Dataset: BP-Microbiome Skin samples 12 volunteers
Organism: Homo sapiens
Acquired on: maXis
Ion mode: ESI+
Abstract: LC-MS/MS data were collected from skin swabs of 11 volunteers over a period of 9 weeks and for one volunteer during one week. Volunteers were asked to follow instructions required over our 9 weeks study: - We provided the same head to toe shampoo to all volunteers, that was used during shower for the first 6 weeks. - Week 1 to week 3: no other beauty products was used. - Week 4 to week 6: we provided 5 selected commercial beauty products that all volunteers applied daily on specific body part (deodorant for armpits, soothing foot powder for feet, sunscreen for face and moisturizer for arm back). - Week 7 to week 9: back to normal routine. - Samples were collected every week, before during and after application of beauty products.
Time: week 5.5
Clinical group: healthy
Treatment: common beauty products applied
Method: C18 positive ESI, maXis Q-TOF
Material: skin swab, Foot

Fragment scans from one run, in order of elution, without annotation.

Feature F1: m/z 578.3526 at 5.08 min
mz = [544.3276, 543.3199, 525.3199, 401.2279, 387.2377, 383.1981, 369.2178, 355.2024, 245.1382, 231.1220, 213.1119, 190.1127, 189.1144, 171.0967, 165.9262, 157.0997, 143.1089, 129.0871]
intensity = [0.26, 0.70, 0.26, 0.33, 1.00, 0.29, 0.29, 0.29, 0.25, 0.29, 0.26, 0.28, 0.34, 0.47, 0.24, 0.44, 0.29, 0.28]

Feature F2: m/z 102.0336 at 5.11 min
mz = [88.0231]
intensity = [1.00]

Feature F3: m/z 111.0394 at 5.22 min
mz = [111.0421, 109.0402, 105.0135, 104.9891, 100.0315, 99.0127, 97.0283, 88.1201, 88.0228, 87.9373, 87.9094, 79.0206]
intensity = [0.25, 0.25, 0.30, 0.08, 0.30, 0.37, 1.00, 0.24, 0.34, 0.15, 0.31, 0.29]

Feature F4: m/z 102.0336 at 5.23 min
mz = [99.5314, 90.5240, 79.0171]
intensity = [0.49, 0.54, 1.00]

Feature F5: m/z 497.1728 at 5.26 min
mz = [497.1763, 495.3254, 495.2944, 456.1577, 434.2802, 404.9605, 400.3014, 372.2491, 335.0022, 303.2354, 291.1725, 237.0058, 221.1546, 175.1096, 171.0793, 167.0753, 137.1296, 125.0935]
intensity = [1.00, 0.45, 0.53, 0.47, 0.42, 0.46, 0.48, 0.47, 0.49, 0.43, 0.52, 0.53, 0.55, 0.55, 0.44, 0.43, 0.56, 0.48]

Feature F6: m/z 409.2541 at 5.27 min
mz = [409.2547, 393.1979, 392.2130, 391.3395, 373.2357, 365.2027, 352.3143, 336.2224, 331.2180, 313.0587, 272.2040, 185.1270, 181.0867, 170.0772, 117.0882, 114.0961, 110.1035, 93.0733]
intensity = [1.00, 0.17, 0.14, 0.16, 0.12, 0.22, 0.18, 0.12, 0.12, 0.13, 0.13, 0.17, 0.17, 0.12, 0.17, 0.16, 0.18, 0.25]

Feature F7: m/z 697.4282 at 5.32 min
mz = [697.4301, 679.3912, 675.8257, 662.4710, 656.4165, 643.3517, 584.9636, 543.3121, 438.2127, 436.7408, 420.9944, 401.2649, 381.2010, 299.1646, 290.2068, 228.2108, 227.1249, 140.0719]
intensity = [1.00, 0.46, 0.37, 0.35, 0.40, 0.38, 0.38, 0.40, 0.40, 0.40, 0.39, 0.36, 0.49, 0.42, 0.39, 0.35, 0.42, 0.52]

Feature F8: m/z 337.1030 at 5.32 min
mz = [337.1049, 335.2463, 335.2183, 335.1844, 321.1583, 319.3333, 318.8255, 285.1827, 280.9018, 271.2047, 231.0213, 215.0600, 206.0975, 174.9809, 168.0972, 151.0960]
intensity = [1.00, 0.40, 0.47, 0.14, 0.24, 0.32, 0.21, 0.22, 0.26, 0.27, 0.22, 0.18, 0.22, 0.23, 0.08, 0.28]

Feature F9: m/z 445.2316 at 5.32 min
mz = [428.3643, 426.6955, 409.2574, 403.2265, 391.2729, 366.2939, 299.1921, 297.1312, 231.2117, 165.0568, 162.2062, 151.0789, 133.0626, 129.0510, 123.1182, 112.0394, 99.0820, 97.0269]
intensity = [0.40, 0.38, 0.38, 0.40, 0.42, 0.43, 0.46, 1.00, 0.49, 0.44, 0.38, 0.39, 0.63, 0.49, 0.35, 0.48, 0.46, 0.43]

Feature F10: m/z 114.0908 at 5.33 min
mz = [114.0918, 87.0448]
intensity = [1.00, 0.24]

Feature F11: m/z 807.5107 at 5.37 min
mz = [805.4835, 727.1904, 560.5392, 537.2347, 527.3007, 427.2870, 394.3132, 393.3873, 393.3095, 349.1945, 335.3034, 319.3296, 301.1380, 290.2438, 287.1061, 269.2765, 268.2629, 145.0894]
intensity = [0.10, 0.09, 0.11, 0.09, 0.09, 0.09, 0.32, 0.10, 1.00, 0.09, 0.15, 0.11, 0.09, 0.21, 0.13, 0.09, 0.09, 0.11]

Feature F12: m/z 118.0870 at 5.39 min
mz = [118.0869, 100.0222]
intensity = [1.00, 0.21]

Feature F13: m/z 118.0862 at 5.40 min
mz = [118.0870, 82.0155]
intensity = [1.00, 0.33]

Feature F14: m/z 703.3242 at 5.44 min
mz = [686.3910, 675.3500, 667.3507, 520.2939, 455.3219, 381.1671, 373.0974, 365.1333, 364.1587, 363.1552, 360.6882, 271.1325, 263.1494, 253.1968, 241.1061, 235.1122, 221.1546, 171.0794]
intensity = [0.10, 0.08, 0.08, 0.09, 0.08, 0.40, 0.11, 0.08, 0.20, 1.00, 0.08, 0.10, 0.11, 0.08, 0.08, 0.10, 0.09, 0.10]

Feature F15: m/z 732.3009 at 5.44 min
mz = [728.4129, 715.9920, 713.4516, 699.5496, 683.8803, 489.3267, 466.3190, 461.9591, 347.2208, 325.1355, 317.1627, 310.1705, 307.1460, 265.1429, 227.1218, 189.1108, 177.0537, 165.0950]
intensity = [0.33, 0.43, 0.37, 0.46, 0.40, 0.37, 0.38, 0.34, 0.31, 0.32, 0.32, 0.34, 0.33, 0.35, 0.38, 0.33, 1.00, 0.35]

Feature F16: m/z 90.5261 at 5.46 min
mz = [88.0249, 76.5155]
intensity = [1.00, 0.97]

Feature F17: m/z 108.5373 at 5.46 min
mz = [98.5108, 97.5091, 96.9661, 90.9472]
intensity = [1.00, 0.69, 0.12, 0.43]

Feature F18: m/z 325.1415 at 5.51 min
mz = [323.1173, 307.2230, 307.1951, 303.1182, 278.0240, 268.2567, 267.2677, 263.1691, 229.2331, 228.9202, 205.0117, 197.1137, 195.0732, 175.1388, 165.9827, 161.0614, 142.9412]
intensity = [0.25, 0.23, 0.36, 0.32, 0.33, 0.19, 0.25, 0.53, 0.29, 0.32, 0.28, 0.52, 0.29, 0.32, 0.48, 0.46, 1.00]

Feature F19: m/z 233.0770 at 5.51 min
mz = [233.0737, 217.1526, 217.1176, 213.9654, 197.9743, 190.9581, 123.0786, 119.0909]
intensity = [1.00, 0.38, 0.41, 0.52, 0.52, 0.38, 0.50, 0.22]

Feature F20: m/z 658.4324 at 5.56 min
mz = [629.5550, 621.4211, 517.3193, 355.1485, 345.3159, 344.3148, 344.0426, 343.2171, 342.2124, 337.1105, 309.2945, 308.2961, 297.3004, 291.2778, 247.1536, 227.1241, 149.0576, 144.0759]
intensity = [0.24, 0.23, 0.24, 0.31, 0.48, 1.00, 0.22, 0.30, 0.23, 0.38, 0.24, 0.28, 0.23, 0.22, 0.25, 0.23, 0.24, 0.27]

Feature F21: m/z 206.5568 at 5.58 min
mz = [204.0526, 198.0327, 197.0102, 195.0474, 182.9802, 178.9977, 160.9919, 106.0366, 105.0562, 105.0331, 95.0436]
intensity = [0.44, 0.20, 0.23, 0.57, 0.13, 0.16, 0.23, 0.15, 0.26, 1.00, 0.11]

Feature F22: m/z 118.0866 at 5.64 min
mz = [118.0873, 113.8775]
intensity = [1.00, 0.23]

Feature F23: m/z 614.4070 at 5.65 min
mz = [612.3708, 611.3627, 569.3327, 561.3634, 461.2119, 403.0389, 319.2338, 301.3080, 300.2928, 284.2804, 283.2850, 282.2821, 261.1765, 227.1339, 211.1481, 195.0759, 191.1091, 157.0988]
intensity = [0.40, 0.41, 0.40, 0.39, 0.36, 0.36, 0.46, 0.48, 1.00, 0.38, 0.40, 0.68, 0.40, 0.37, 0.39, 0.45, 0.37, 0.43]

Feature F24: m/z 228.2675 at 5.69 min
mz = [228.2684, 223.1904, 191.1173, 184.0980, 167.1372, 159.1145, 149.0567, 133.0746, 97.0994, 90.9776]
intensity = [1.00, 0.14, 0.19, 0.17, 0.14, 0.23, 0.25, 0.09, 0.19, 0.20]

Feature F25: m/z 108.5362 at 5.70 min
mz = [100.3325, 98.5151, 87.0022]
intensity = [0.30, 1.00, 0.14]

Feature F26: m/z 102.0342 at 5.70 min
mz = [99.5317, 97.0288, 95.8555, 79.0171]
intensity = [0.50, 1.00, 0.66, 0.36]

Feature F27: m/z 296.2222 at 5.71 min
mz = [277.2220, 251.1921, 249.0636, 237.1772, 203.1485, 191.0293, 189.1190, 175.1386, 167.1088, 167.0691, 163.1086, 151.1120, 149.0599, 139.1131, 137.0993, 125.0980, 107.0852, 97.1012]
intensity = [0.79, 0.68, 1.00, 0.81, 0.68, 0.62, 0.99, 0.77, 0.64, 0.61, 0.66, 0.77, 0.71, 0.83, 0.60, 0.65, 0.68, 0.71]

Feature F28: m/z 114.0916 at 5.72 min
mz = [114.0923, 105.3988]
intensity = [1.00, 0.02]

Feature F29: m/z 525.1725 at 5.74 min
mz = [525.1722, 455.1693, 441.0428, 388.9875, 344.1716, 330.1408, 306.2478, 291.1998, 278.1663, 253.1368, 247.1286, 233.1624, 218.9665, 212.1574, 211.1249, 185.0784, 166.0927, 140.0668]
intensity = [1.00, 0.60, 0.28, 0.26, 0.38, 0.27, 0.32, 0.30, 0.29, 0.27, 0.32, 0.29, 0.35, 0.29, 0.32, 0.26, 0.36, 0.32]

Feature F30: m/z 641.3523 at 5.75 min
mz = [639.2737, 582.2452, 505.2903, 497.0261, 483.7361, 453.2373, 398.2361, 397.2092, 357.1969, 323.2564, 304.1467, 282.1725, 269.1525, 269.1166, 267.1472, 207.1319, 140.0691, 133.0860]
intensity = [0.51, 0.43, 0.45, 0.46, 0.42, 0.46, 0.62, 0.48, 0.57, 0.41, 0.42, 0.42, 0.50, 0.53, 0.40, 0.54, 1.00, 0.48]
